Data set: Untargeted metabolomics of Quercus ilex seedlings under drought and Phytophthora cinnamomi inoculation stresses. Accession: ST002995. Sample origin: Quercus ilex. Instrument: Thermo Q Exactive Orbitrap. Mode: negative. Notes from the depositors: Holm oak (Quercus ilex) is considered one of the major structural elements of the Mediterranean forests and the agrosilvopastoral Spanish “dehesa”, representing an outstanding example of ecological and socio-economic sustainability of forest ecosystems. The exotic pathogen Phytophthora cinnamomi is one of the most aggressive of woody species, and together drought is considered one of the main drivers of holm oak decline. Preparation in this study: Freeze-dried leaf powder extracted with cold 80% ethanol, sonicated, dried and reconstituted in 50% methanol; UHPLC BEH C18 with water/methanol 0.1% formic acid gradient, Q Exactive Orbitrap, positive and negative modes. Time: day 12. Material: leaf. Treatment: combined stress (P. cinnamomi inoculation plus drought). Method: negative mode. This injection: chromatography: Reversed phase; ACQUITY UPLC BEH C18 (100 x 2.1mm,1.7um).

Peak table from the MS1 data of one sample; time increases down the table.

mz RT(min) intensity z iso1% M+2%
441.1761 6.60 4.4e5 - - -
537.1795 6.60 4.3e5 - - -
551.2707 6.61 2.5e6 1 28 -
387.1446 6.61 1.4e6 - - -
315.1447 6.61 1.2e6 - - -
601.2497 6.61 1.2e6 1 32 18
543.2076 6.61 1.1e6 1 33 -
511.1447 6.61 8.2e5 - - -
343.1395 6.61 6.0e5 - - -
487.1820 6.61 5.8e5 - - -
501.1378 6.61 5.6e5 - - -
639.2278 6.61 4.7e5 - - -
459.1382 6.61 4.2e5 - - -
629.2811 6.61 3.6e5 - - -
557.2234 6.63 1.8e6 1 25 27
685.2496 6.63 1.8e6 1 39 -
565.2496 6.63 1.3e6 1 29 -
619.2587 6.63 9.1e5 1 29 -
485.1662 6.63 8.7e5 - - -
243.1236 6.63 5.3e5 - - -
657.1457 6.63 5.0e5 - - -
501.2340 6.63 4.2e5 - - -
615.2444 6.64 3.8e6 1 35 -
449.2027 6.64 1.8e6 1 28 -
573.2176 6.64 1.5e6 - - -
511.2390 6.64 1.4e6 1 26 -
407.1920 6.64 1.3e6 1 18 -
475.1802 6.64 1.2e6 - - -
385.1504 6.64 1.0e6 - - -
555.2448 6.64 8.6e5 - - -
535.2389 6.64 8.0e5 - - -
683.2321 6.64 5.0e5 - - -
491.2134 6.64 4.9e5 - - -
579.2268 6.64 3.9e5 - - -
555.1328 6.65 1.4e6 1 26 -
431.1557 6.65 1.1e6 - - -
575.2323 6.65 1.0e6 1 32 -
545.1867 6.65 1.0e6 - - -
715.2601 6.65 9.0e5 - - -
523.2393 6.65 7.4e5 - - -
280.8980 6.65 6.6e5 - - -
241.8920 6.65 6.4e5 - - -
403.1606 6.65 6.3e5 - - -
585.2544 6.65 5.4e5 - - -
645.1818 6.65 5.2e5 - - -
563.2337 6.65 3.6e5 - - -
110.9757 6.67 2.8e6 - - -
461.2028 6.67 1.8e6 1 23 -
475.1243 6.67 1.1e6 - - -
609.1247 6.68 3.1e6 1 31 -
597.1246 6.68 3.0e6 1 30 -
112.9820 6.68 2.5e6 - - -
529.1918 6.68 1.5e6 - - -
520.9095 6.68 1.5e6 - - -
327.2286 6.68 1.4e6 - - -
254.9263 6.68 8.5e5 - - -
197.9631 6.68 7.5e5 - - -
310.9307 6.68 7.0e5 - - -
717.1851 6.68 6.9e5 - - -
597.1786 6.68 6.1e5 - - -
527.2124 6.68 6.0e5 1 28 -
525.1972 6.68 5.9e5 - - -
451.2186 6.68 5.4e5 - - -
667.2449 6.68 3.9e5 - - -
284.9156 6.68 3.7e5 - - -
445.1689 6.70 2.7e6 1 19 -
112.9816 6.70 2.5e6 - - -
513.1968 6.70 1.6e6 1 27 -
653.2218 6.70 1.4e6 1 37 -
212.9107 6.70 1.3e6 - - -
581.1858 6.70 1.2e6 1 32 -
559.2020 6.70 1.1e6 - - -
631.2395 6.70 1.0e6 1 33 -
467.1920 6.70 8.0e5 1 30 -
699.2256 6.70 7.3e5 - - -
513.2303 6.70 7.2e5 - - -
487.2524 6.70 7.0e5 - - -
557.0908 6.70 6.5e5 - - -
289.1655 6.70 6.2e5 - - -
683.2098 6.70 5.6e5 - - -
555.2272 6.70 5.0e5 - - -
521.2028 6.70 4.3e5 - - -
378.9180 6.70 4.3e5 - - -
419.2647 6.70 4.1e5 - - -
781.3079 6.70 4.1e5 - - -
827.3132 6.70 3.6e5 - - -
521.2233 6.71 2.5e6 1 23 -
567.1139 6.71 1.9e6 1 31 -
232.9442 6.71 1.4e6 - - -
505.2082 6.71 1.3e6 - - -
285.1705 6.71 1.1e6 - - -
511.1450 6.71 1.0e6 - - -
601.2127 6.71 7.9e5 - - -
216.9282 6.71 7.5e5 - - -
745.3069 6.71 7.3e5 1 41 -
525.2544 6.71 6.4e5 - - -
551.2129 6.71 6.1e5 - - -
543.1719 6.71 5.6e5 - - -
190.0144 6.71 4.9e5 - - -
619.2011 6.71 4.1e5 - - -
487.1612 6.71 3.9e5 - - -
421.2805 6.72 3.4e6 1 22 -
489.2680 6.72 2.8e6 1 26 -
589.2499 6.72 2.2e6 1 30 -
347.1707 6.72 1.9e6 - - -
479.2133 6.72 1.2e6 1 20 -
565.2496 6.72 1.0e6 - - -
375.2748 6.72 7.6e5 - - -
194.9464 6.72 6.1e5 - - -
657.2385 6.72 4.9e5 - - -
102.9567 6.72 4.9e5 - - -
245.1393 6.72 4.6e5 - - -
184.9157 6.72 4.4e5 - - -
507.2259 6.72 4.4e5 - - -
411.2517 6.72 3.6e5 - - -
299.1134 6.72 3.6e5 - - -
457.1713 6.72 3.5e5 - - -
627.1351 6.74 2.7e6 1 32 -
289.0667 6.74 1.6e6 - - -
297.0741 6.74 1.6e6 - - -
393.1765 6.74 1.4e6 - - -
407.1919 6.74 1.3e6 - - -
475.1796 6.74 1.2e6 1 23 -
319.0561 6.74 9.2e5 - - -
331.1160 6.74 4.6e5 - - -
547.2014 6.74 4.5e5 - - -
971.3542 6.74 4.2e5 1 76 -
629.2243 6.74 4.1e5 - - -
128.9495 6.74 3.8e5 - - -
361.1865 6.74 3.7e5 - - -
263.1287 6.75 3.4e6 1 15 -
157.0868 6.75 3.0e6 - - -
547.2390 6.75 1.6e6 - - -
265.1055 6.75 1.3e6 - - -
599.2337 6.75 9.1e5 - - -
266.9188 6.75 8.4e5 - - -
213.1131 6.75 8.2e5 - - -
131.9442 6.75 7.7e5 - - -
357.1341 6.75 7.6e5 - - -
487.1813 6.75 6.0e5 - - -
153.0919 6.75 5.5e5 - - -
341.1001 6.75 5.1e5 - - -
565.1530 6.75 4.9e5 - - -
535.2022 6.75 3.7e5 - - -
110.9757 6.76 3.0e6 - - -
561.1949 6.76 7.4e5 - - -
635.2555 6.76 4.1e5 - - -
541.2284 6.76 3.8e5 - - -
577.2861 6.78 4.1e6 1 31 -
577.2109 6.78 2.3e6 1 27 -
417.1764 6.78 1.9e6 1 17 -
517.2280 6.78 1.8e6 1 26 -
597.1246 6.78 1.7e6 - - -
495.1620 6.78 1.4e6 - - -
519.1138 6.78 1.1e6 - - -
445.2440 6.78 9.5e5 - - -
645.2735 6.78 8.1e5 - - -
551.1764 6.78 7.7e5 - - -
503.1768 6.78 5.0e5 - - -
533.2594 6.78 4.4e5 - - -
531.1716 6.78 4.1e5 - - -
431.1919 6.79 4.0e6 1 25 -
553.2286 6.79 3.8e6 1 31 -
523.2179 6.79 3.7e6 1 27 -
585.1799 6.79 2.5e6 1 30 -
463.2184 6.79 1.6e6 1 22 -
535.2390 6.79 1.2e6 1 22 -
621.2162 6.79 1.1e6 1 29 -
637.2110 6.79 1.1e6 - - -
569.1637 6.79 9.1e5 - - -
569.2229 6.79 8.8e5 1 22 -
598.4183 6.79 7.6e5 - - -
471.1868 6.79 6.9e5 - - -
483.1867 6.79 6.3e5 - - -
341.1236 6.79 5.4e5 - - -
557.1864 6.79 4.1e5 - - -
345.1550 6.79 3.6e5 - - -
583.2391 6.80 2.2e6 1 25 -
511.2396 6.80 2.2e6 1 20 -
643.2389 6.80 1.7e6 1 36 -
461.2391 6.80 9.3e5 - - -
531.2060 6.80 8.9e5 1 29 -
471.1662 6.80 4.1e5 - - -
461.1639 6.82 2.4e6 1 18 -
908.5167 6.82 2.4e6 1 58 22
317.1602 6.82 2.3e6 1 19 -
93.0687 6.82 2.0e6 - - -
387.1658 6.82 1.9e6 - - -
293.0489 6.82 1.7e6 1 11 -
790.5773 6.82 1.6e6 - - -
93.0669 6.82 1.5e6 - - -
579.2272 6.82 1.1e6 1 26 -
972.5611 6.82 9.0e5 1 50 -
509.1654 6.82 8.8e5 1 34 -
651.2272 6.82 6.7e5 - - -
615.2441 6.82 5.6e5 - - -
966.5444 6.82 5.2e5 - - -
178.9777 6.82 4.5e5 - - -
92.9555 6.83 3.1e6 - - -
853.5763 6.83 1.6e6 1 54 15
